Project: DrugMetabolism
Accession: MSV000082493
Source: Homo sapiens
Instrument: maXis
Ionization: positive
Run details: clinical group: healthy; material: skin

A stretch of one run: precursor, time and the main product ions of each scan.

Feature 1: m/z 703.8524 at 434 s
365.1350	999
117.0871	875
175.1302	531
108.0811	489
233.1733	280
137.1022	270
366.1386	262
166.1267	223
291.2166	193
99.0755	188
425.3137	154
204.1543	130
195.1449	125
115.0714	119
465.3449	98
157.1210	95
118.0889	89
309.2403	86

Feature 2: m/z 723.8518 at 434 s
663.4586	999
117.0862	573
175.1285	452
447.2909	396
664.4536	396
551.3323	310
115.0709	289
516.3488	289
233.1853	284
621.4255	280
358.1963	263
291.2159	258
365.1560	254
101.0947	237
273.1754	220
607.3909	220
137.1026	215
409.2726	215

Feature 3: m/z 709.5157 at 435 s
365.1375	999
175.1308	358
233.1738	288
366.1350	242
117.0868	230
137.1030	220
215.1467	212
707.5785	198
108.0826	159
195.1461	134
157.1207	108
115.0702	103
99.0760	101
166.1257	100
273.1900	97
186.1228	94
293.2046	84
367.1411	83

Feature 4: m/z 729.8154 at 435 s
726.1691	999
726.4947	695
725.8333	506
729.8125	219
726.8372	175
726.6010	153
117.0859	133
727.5956	119
175.1307	91
157.1165	85
727.1667	85
727.4935	83
725.4897	76
137.1056	75
99.0737	73
685.4254	73
206.1394	71
108.0820	61

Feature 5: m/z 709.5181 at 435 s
365.1366	999
366.1402	307
117.0866	245
108.0816	180
137.1046	179
233.1741	171
175.1319	150
157.1195	110
166.1265	110
563.3835	109
195.1456	92
99.0759	85
447.2906	71
707.5886	67
244.1628	65
215.1501	60
621.4175	60
331.2111	57

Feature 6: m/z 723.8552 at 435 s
663.4554	999
175.1328	615
99.0749	485
252.1477	476
467.3123	437
723.8525	399
194.1041	346
380.2488	322
685.4434	322
328.1754	317
204.0887	303
159.1317	298
607.4099	283
137.1053	279
563.3778	279
438.2844	274
664.4403	274
718.5046	269

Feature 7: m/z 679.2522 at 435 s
365.1353	999
337.1051	448
366.1402	284
338.1092	116
367.1422	56
665.3737	20
676.9388	18
677.4702	17
339.1134	17
283.2646	16
381.1925	15
327.1581	14
166.1285	13
365.9159	12
204.1215	11
365.2259	11
479.4151	11
244.0910	11

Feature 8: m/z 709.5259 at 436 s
365.1358	999
175.1317	365
166.1261	275
366.1397	234
117.0875	227
707.5787	222
99.0759	199
108.0812	194
233.1724	162
273.1884	156
137.1064	149
215.1459	148
115.0716	142
447.2924	125
157.1205	113
224.1689	100
621.4148	97
279.1966	90

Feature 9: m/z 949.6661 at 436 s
946.1389	999
945.6393	914
946.6505	440
117.0887	320
795.5320	320
505.3341	295
99.0781	270
947.1512	270
447.2955	258
101.0930	232
302.2034	232
563.3784	229
677.4459	220
215.1451	207
233.1697	201
738.4989	198
331.2195	195
175.1297	189

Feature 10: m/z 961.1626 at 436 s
961.1714	999
959.6583	432
958.1865	110
959.1958	101
957.6988	84
244.1597	81
951.2312	79
958.3319	79
520.4009	77
958.6802	77
681.9589	74
505.3366	70
389.2743	60
464.0919	60
357.1942	55
383.2569	55
432.2547	55
288.0750	51

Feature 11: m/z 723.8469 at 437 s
175.1316	999
117.0873	864
99.0769	685
663.4540	654
157.1171	497
108.0813	484
685.4346	403
161.0795	381
607.3837	381
554.3727	336
496.3260	287
286.8559	282
664.4545	264
291.1524	260
323.9009	260
195.1457	255
193.7753	237
551.3301	237

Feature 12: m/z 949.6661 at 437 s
946.1467	999
945.6465	843
946.6575	439
947.1592	370
186.1242	361
505.3286	318
302.2083	274
448.2970	271
175.1331	268
264.1910	255
389.2471	237
157.1186	221
101.0929	218
679.4698	199
680.4604	196
244.1625	193
562.3867	187
233.1749	184

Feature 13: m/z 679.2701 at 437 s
365.1363	999
337.1037	441
366.1405	227
338.1063	91
367.1421	38
243.0942	18
677.4781	17
363.2445	16
616.1774	15
220.1432	14
337.2040	12
177.1239	12
212.0987	11
587.0411	11
393.2360	11
465.3559	10
291.2284	10
677.1471	10

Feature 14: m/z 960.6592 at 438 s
960.6630	999
958.1890	128
957.1514	101
958.6805	93
957.6910	43
958.3243	38
159.1422	36
954.1724	35
958.0003	35
563.3801	34
476.3425	30
902.6537	30
957.2044	30
948.6132	29
771.0004	28
957.2852	27
623.3961	26
726.4802	26

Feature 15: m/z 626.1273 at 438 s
623.0315	999
624.0354	165
622.0306	143
541.0109	29
559.0150	23
540.0079	16
289.9415	14
175.1331	14
622.9282	13
274.9316	13
456.9822	11
478.9867	10
477.9915	10

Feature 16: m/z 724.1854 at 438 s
117.0856	999
663.4561	873
664.4559	631
233.1771	600
607.4005	530
175.1311	525
99.0777	454
679.4568	449
213.1165	409
328.1838	333
166.1288	313
291.2176	313
193.7725	298
264.1783	298
380.2439	298
438.2848	293
439.2005	288
539.2635	288

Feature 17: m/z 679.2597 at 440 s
365.1364	999
337.1062	348
366.1378	159
338.1123	45
243.1033	26
108.0876	21
676.7186	19
80.0318	18
367.1347	18
283.2727	18
99.0752	17
677.4411	17
677.4778	15
135.1088	14
210.9861	12
272.1814	12
337.2128	12
356.8602	12

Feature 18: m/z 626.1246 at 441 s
623.0328	999
624.0336	221
622.0287	140
175.1318	60
108.0820	56
117.0880	48
541.0121	47
99.0759	45
247.9323	45
245.9359	34
540.0035	32
477.9975	30
137.1029	29
243.9383	28
289.9408	24
233.1730	24
456.9921	23
115.0688	22

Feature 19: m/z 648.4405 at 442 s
337.1041	999
648.4434	407
338.1062	236
99.0750	25
117.0898	25
175.1352	24
339.1137	23
115.0671	22
261.1277	22
115.9573	22
344.8942	22
409.2690	22
157.0968	21
646.5142	21
357.2085	20
337.2129	19
521.2576	19
267.1770	18

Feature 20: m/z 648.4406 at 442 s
337.1052	999
648.4421	516
338.1086	129
117.0902	42
621.4171	28
166.1246	25
157.1215	23
273.1730	23
137.0996	22
87.0393	20
195.1496	20
339.1039	20
203.0918	19
335.1296	17
233.1713	16
291.2177	16
157.1065	15
408.2583	15

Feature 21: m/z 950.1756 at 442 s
273.1837	999
302.2049	725
737.4972	555
360.2478	457
117.0867	453
795.5409	451
186.1267	407
621.4109	343
244.1645	337
738.5063	316
679.4534	301
447.2952	285
331.2273	278
505.3399	268
233.1736	258
293.2038	255
853.5872	245
175.1293	243

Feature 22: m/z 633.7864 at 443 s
108.0837	999
233.1751	674
117.0892	609
166.1252	593
137.1025	534
175.1306	496
215.1505	484
195.1462	465
195.8040	393
99.0752	356
273.1907	325
621.4126	297
243.1538	284
235.1583	281
244.1644	281
157.1185	253
87.0380	247
264.1778	240

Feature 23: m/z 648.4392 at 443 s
337.1047	999
648.4421	404
338.1100	145
117.0861	38
467.3152	28
563.3782	21
525.3448	21
137.1244	20
233.1731	17
621.4158	16
351.7207	15
305.0977	14
291.2387	13
389.2491	13
583.3863	13
612.4162	12
273.2067	11
468.2971	11

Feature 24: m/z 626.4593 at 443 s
623.0323	999
624.0357	203
108.0825	139
117.0895	118
233.1724	78
175.1303	72
541.0101	70
622.0203	56
115.0700	48
87.0385	47
166.1257	43
478.9945	40
99.0747	40
137.1025	38
176.1348	37
246.9198	35
245.9394	34
394.9711	34

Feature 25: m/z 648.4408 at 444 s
337.1049	999
648.4406	505
338.1079	172
117.0878	27
137.1043	19
186.1225	19
213.1213	17
339.1062	17
232.1134	16
505.3329	16
247.8276	15
409.2947	15
173.0770	15
115.0719	15
108.0808	14
472.2787	13
365.1414	13
233.1731	12

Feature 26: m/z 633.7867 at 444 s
215.1464	999
175.1302	905
108.0807	688
233.1731	503
117.0851	474
87.0389	399
195.8022	383
447.2935	357
99.0750	354
166.1245	350
244.1652	331
337.1038	272
505.3392	263
206.1405	256
196.1317	250
563.3811	250
302.7118	237
621.4251	237

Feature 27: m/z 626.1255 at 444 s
623.0330	999
624.0317	172
117.0876	120
622.0262	118
175.1298	113
108.0814	100
233.1724	59
166.1258	57
541.0081	47
115.0716	45
137.1028	45
87.0382	43
245.9374	42
243.9398	38
291.2166	32
99.0743	30
289.9364	30
204.1565	27

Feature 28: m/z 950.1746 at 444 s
273.1868	999
302.2072	794
244.1639	727
679.4624	721
621.4177	670
331.2299	634
563.3826	593
447.2965	591
505.3368	560
99.0775	555
911.6307	547
81.0265	524
737.4992	521
215.1441	506
795.5410	485
186.1204	442
157.1212	437
853.5881	426

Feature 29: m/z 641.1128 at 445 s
467.3108	999
273.1877	893
248.1617	791
638.5414	755
247.8283	751
409.2688	720
175.1319	704
81.0257	621
215.1431	574
233.1748	519
186.1238	507
637.5369	496
117.0874	492
267.1735	492
505.3356	480
389.2445	468
380.2468	456
438.2913	425

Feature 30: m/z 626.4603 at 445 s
623.0328	999
624.0316	277
117.0880	199
541.0099	136
175.1317	102
245.9342	74
289.9360	66
233.1754	60
137.1053	59
623.0988	52
393.9665	47
622.0291	47
166.1244	46
477.0005	46
352.9563	40
291.2222	37
351.9598	36
413.9781	36

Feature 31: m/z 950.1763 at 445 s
273.1894	999
737.5010	965
621.4177	925
117.0870	891
331.2257	891
215.1442	855
505.3320	805
679.4558	762
99.0777	741
563.3762	682
853.5814	676
795.5404	593
796.5510	559
447.2926	526
175.1289	507
302.2072	492
115.0734	461
244.1646	461

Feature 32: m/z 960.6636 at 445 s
960.6642	999
958.1787	51
958.6998	30
737.5016	24
853.5846	21
505.3459	18
563.3688	15
621.4158	15
379.1349	13
447.2989	11
739.5083	11
564.3936	10
156.9609	10
206.1401	10
337.1047	10
117.0940	9
544.3179	9
706.1428	9

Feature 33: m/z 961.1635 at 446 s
961.1650	999
958.6942	47
958.1835	33
958.3253	19
337.1022	15
680.4679	15
795.5513	13
959.1945	11
779.5430	11
389.2504	10
737.4930	9
953.3007	9
563.3793	9
671.1068	9
795.5063	9
273.1885	9
853.6046	9
99.0759	8

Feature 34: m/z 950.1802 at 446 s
563.3788	999
737.5016	919
302.2111	757
679.4587	751
215.1426	748
505.3353	745
175.1329	726
273.1860	693
447.2978	622
621.4212	588
117.0876	579
389.2559	564
911.6301	555
795.5355	475
853.5868	444
738.5151	438
186.1203	420
101.0928	401

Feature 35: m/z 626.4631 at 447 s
623.0325	999
117.0868	189
624.0332	180
175.1301	121
541.0064	100
233.1740	80
137.1058	75
108.0801	74
115.0713	71
99.0770	58
166.1283	52
622.0369	52
476.9965	42
559.0165	36
212.9168	33
332.9632	31
483.3515	31
289.9459	30

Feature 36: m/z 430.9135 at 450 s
226.9499	999
158.9626	192
90.9710	140
362.9320	67
87.0533	41
364.0809	35
294.0369	32
300.8870	32
311.2168	32
164.9225	31
176.9754	29
365.1431	29
233.0145	28
150.1000	26
254.0266	26
327.8148	26
387.9054	26
428.2378	26

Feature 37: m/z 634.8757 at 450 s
226.9504	999
362.9246	648
430.9133	565
158.9620	400
498.9201	152
228.9571	148
293.1188	121
166.1276	114
215.1467	110
455.2969	110
610.0879	110
609.1946	103
431.9199	100
237.1268	93
227.9505	90
619.3951	90
374.0490	83
504.8261	83

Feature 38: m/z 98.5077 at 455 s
86.9998	999
96.0047	801
87.0638	133
90.9425	124
95.0075	83
97.0047	80
77.9946	77

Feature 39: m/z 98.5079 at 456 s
86.9988	999
96.0035	535
77.9916	125
90.9454	82
95.0237	69
82.9921	59
97.0052	54

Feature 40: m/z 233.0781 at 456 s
233.0777	999
105.0298	210
179.0017	114
215.0231	110
197.0142	101
209.0609	86
162.9606	73
189.0098	71
227.9620	71
219.9214	62
118.9406	54
212.7851	52
211.9276	51
214.9197	47
219.0672	47
163.0760	45
176.9358	45
208.8727	45
